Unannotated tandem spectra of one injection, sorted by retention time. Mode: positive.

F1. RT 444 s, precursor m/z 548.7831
355.1759 1
355.6768 1
356.1783 2
356.6791 2
369.6854 1
412.2156 1
412.7215 2
413.2223 2
417.7130 1
421.7034 3
422.2043 2
429.2061 1
429.7185 2
461.2555 2
461.7528 1
469.2643 2
478.2422 7
478.7476 4
479.2441 2
485.2579 1
485.7486 1
526.2684 1
534.7843 8
535.2816 5
535.7899 2
536.2941 1
539.7780 2
548.7818 100

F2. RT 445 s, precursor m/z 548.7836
355.1725 2
355.6947 2
356.1770 3
363.1870 3
364.1867 2
365.1920 2
411.7111 3
412.7204 5
413.2150 2
418.2078 2
421.7068 4
422.7011 2
428.7039 3
461.2590 3
478.2414 6
478.7447 5
485.2443 2
526.2705 3
534.7809 9
535.2902 9
539.7683 2
548.7837 100

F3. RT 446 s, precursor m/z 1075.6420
342.1799 11
489.2533 7
548.7870 20
549.2801 11
550.2855 8
588.3176 29
589.3315 9
673.4141 12
701.4048 16
702.4156 10
832.4474 13
945.5220 41
946.5463 17
1058.6125 100
1059.6105 63
1060.6108 28
1061.6093 9

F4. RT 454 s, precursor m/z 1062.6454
716.4228 1
1041.6611 1
1042.6652 2
1043.6641 1
1062.6376 100

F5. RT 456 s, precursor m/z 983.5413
358.2143 1
472.2995 1
500.2565 4
500.7571 2
501.2578 1
716.4246 1
717.4239 1
815.4932 1
816.4926 1
962.5602 2
963.5678 2
964.5567 1
980.5407 1
981.0372 1
981.5331 1
983.5413 100

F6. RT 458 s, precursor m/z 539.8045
339.1904 2
363.1878 1
371.2020 2
395.7355 1
412.7258 5
413.2229 3
413.7292 1
417.7118 1
418.2170 1
419.7330 3
420.2344 2
426.7191 1
433.2355 1
452.2713 2
452.7742 1
469.2645 5
469.7633 3
470.2680 1
474.2552 1
476.2715 3
476.7739 1
517.8018 1
525.8071 8
526.3095 8
526.8097 3
530.7971 2
531.3022 1
539.8044 100

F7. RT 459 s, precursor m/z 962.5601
183.1503 13
211.1443 31
217.1349 11
245.1318 24
344.1992 24
358.2125 100
359.2151 20
392.2011 12
443.3006 17
457.2831 14
471.2955 44
472.2973 17
505.2846 32
602.3386 46
603.3428 17
604.3480 27
618.3633 19
701.4092 11
715.4218 46
716.4260 19
717.4373 20
814.4905 53
815.4922 24
848.4741 22
849.4827 17
862.4913 21
933.5609 11
962.5605 40

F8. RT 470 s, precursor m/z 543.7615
130.0642 13
464.7437 6
473.2203 12
479.2278 6
530.7648 5
543.7632 100

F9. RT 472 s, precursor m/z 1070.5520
1070.5492 100

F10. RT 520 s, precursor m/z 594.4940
73.0657 100
145.1226 88

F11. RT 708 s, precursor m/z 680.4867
439.2032 19
495.2650 70
496.2651 37
551.3282 100
552.3372 46
607.3907 84
608.3943 52
663.4570 52
664.4615 29
677.4730 11

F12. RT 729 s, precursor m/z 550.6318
550.5195 5
550.5621 5
550.6281 100

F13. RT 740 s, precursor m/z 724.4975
186.1237 19
342.2134 10
377.2408 10
380.2471 25
409.2672 17
415.9423 14
435.2873 12
435.9557 18
438.2887 22
438.7908 11
447.2950 10
467.3121 24
467.8074 10
496.8305 12
513.0068 14
513.3378 11
525.3427 12
525.8533 15
554.3672 17
583.3867 13
583.9047 10
584.4018 11
612.4091 16
640.4180 10
641.9395 11
679.4550 11
686.4365 10
724.4999 100

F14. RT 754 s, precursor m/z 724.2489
371.2442 7
389.2513 7
409.2697 12
409.7707 7
416.2813 7
429.2838 10
438.2957 11
447.3016 6
467.3099 15
473.9841 7
496.3189 6
496.8332 7
506.3394 9
525.3528 10
525.8540 10
554.3774 13
583.3889 14
583.8956 7
612.4160 15
612.9238 6
641.4321 9
671.4645 6
679.4642 9
699.4760 8
724.2453 100

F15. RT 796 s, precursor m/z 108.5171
57.9370 14
72.9372 27
87.0059 32
90.9463 26
96.0086 19
97.0083 25
97.9519 9
99.9477 100
101.9481 16
106.0122 12

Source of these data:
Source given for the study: food metagenome
Instrument: maXis
Preparation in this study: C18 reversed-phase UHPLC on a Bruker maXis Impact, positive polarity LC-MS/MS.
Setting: food
Material: extra firm tofu, fried with multiple ingredients
Method: maXis Impact C18 RP-UHPLC positive mode
Dataset: GFOP CMI workshop test data
MassIVE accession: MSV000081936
